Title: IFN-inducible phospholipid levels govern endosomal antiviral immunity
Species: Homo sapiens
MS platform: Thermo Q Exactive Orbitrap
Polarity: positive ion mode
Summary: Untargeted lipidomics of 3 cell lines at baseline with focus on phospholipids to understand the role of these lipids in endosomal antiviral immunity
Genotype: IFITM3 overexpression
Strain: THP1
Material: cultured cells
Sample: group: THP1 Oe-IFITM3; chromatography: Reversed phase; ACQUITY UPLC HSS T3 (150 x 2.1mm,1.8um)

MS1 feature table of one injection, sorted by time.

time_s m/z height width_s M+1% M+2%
635 127.1270 3.5e4 70 - -
635 656.4585 2.8e4 18 - -
635 670.5690 2.5e4 5 - -
636 1419.0035 9.4e4 5 100 31
636 527.5031 9.2e4 5 - -
636 569.5135 7.7e4 3 - -
636 753.6106 7.4e4 4 - -
636 1140.8194 6.3e4 8 - -
636 850.6665 4.8e4 15 63 -
636 712.5850 4.4e4 4 - -
636 226.0227 3.5e4 73 - -
637 818.6628 3.3e5 9 47 -
637 800.6149 2.6e5 8 58 -
637 653.5822 2.3e5 4 41 -
637 595.5292 1.8e5 5 54 -
637 633.4851 1.3e5 4 43 -
637 509.4927 9.1e4 4 - -
637 644.5605 6.5e4 10 37 -
637 285.2420 5.2e4 5 - -
637 549.4867 4.4e4 5 - -
637 546.9555 3.9e4 35 - -
637 796.5811 3.7e4 10 - -
637 1449.9752 3.5e4 5 - -
637 161.0143 2.6e4 62 - -
637 832.6220 2.3e5 8 58 -
637 1445.0200 2.0e5 5 75 -
637 575.5030 1.3e5 23 - -
637 839.6990 9.6e4 9 51 -
637 1427.9932 8.0e4 5 74 -
637 311.2578 7.8e4 7 - -
637 1000.7656 5.7e4 7 74 -
637 531.4406 1.9e4 8 - -
639 662.5714 3.0e5 5 51 -
639 956.7383 2.4e5 5 63 17
639 679.5978 1.9e5 4 41 -
639 553.5191 1.8e5 5 36 -
639 1471.0358 1.7e5 7 88 -
639 1032.8027 1.5e5 5 65 22
639 632.6336 1.5e5 5 42 -
639 621.5445 1.2e5 4 50 -
639 594.5819 1.0e5 4 47 -
639 650.6439 9.9e4 5 53 -
639 576.5709 4.7e4 4 - -
639 669.5658 4.5e4 9 - -
639 570.5453 3.7e4 7 - -
639 900.7152 3.2e4 8 - -
639 382.9492 2.9e4 22 - -
639 790.6822 1.3e5 12 30 -
639 688.5861 1.2e5 4 - -
639 535.5082 9.4e4 7 35 -
639 659.5006 7.1e4 5 - -
639 826.6296 6.9e4 12 45 -
639 1454.0089 6.8e4 7 85 -
639 1150.8176 6.5e4 7 63 -
639 824.6969 5.7e4 3 72 -
639 1367.9137 5.5e4 5 60 -
639 1475.9896 3.1e4 5 - -
639 191.0702 3.0e4 91 - -
639 805.5927 2.5e4 5 - -
639 283.2632 2.5e4 95 - -
640 830.7070 1.4e5 4 62 -
640 646.5764 9.6e4 4 54 -
640 141.1333 5.2e4 18 - -
640 223.0055 4.1e4 57 - -
640 217.0117 2.1e4 11 - -
641 600.5559 1.8e5 7 40 -
641 808.6200 1.8e5 15 45 -
641 620.5973 1.1e5 5 44 -
641 820.6650 9.5e4 6 52 -
641 337.2734 7.4e4 5 - -
641 780.6687 6.4e4 5 64 -
641 327.2890 5.2e4 8 - -
641 602.5868 4.8e4 4 - -
641 605.5124 4.4e4 4 - -
641 669.6207 4.0e4 9 - -
641 763.6384 3.4e4 16 - -
641 219.0654 3.0e4 39 - -
641 864.6455 3.0e4 8 - -
641 169.1639 2.8e4 5 - -
641 184.1831 2.0e4 6 - -
642 827.7009 2.6e5 9 55 16
642 646.6130 2.3e5 5 50 -
642 579.5346 1.5e5 5 44 -
642 868.6782 1.2e5 14 56 -
642 704.6659 1.1e5 5 47 -
642 826.6673 1.0e5 19 - -
642 628.6022 7.6e4 4 53 -
642 565.5188 6.2e4 6 42 -
642 978.7677 5.7e4 7 - -
642 596.5610 5.7e4 5 46 -
642 561.5239 5.3e4 4 - -
642 876.6822 4.6e4 13 49 -
642 242.0364 3.0e4 48 - -
642 811.6653 2.8e4 5 - -
642 858.6365 5.9e4 7 59 -
642 849.6844 2.6e4 6 - -
644 626.5716 3.0e5 7 42 11
644 823.6679 7.9e4 7 - -
644 1447.0311 7.3e4 13 81 37
644 850.6298 6.8e4 5 - -
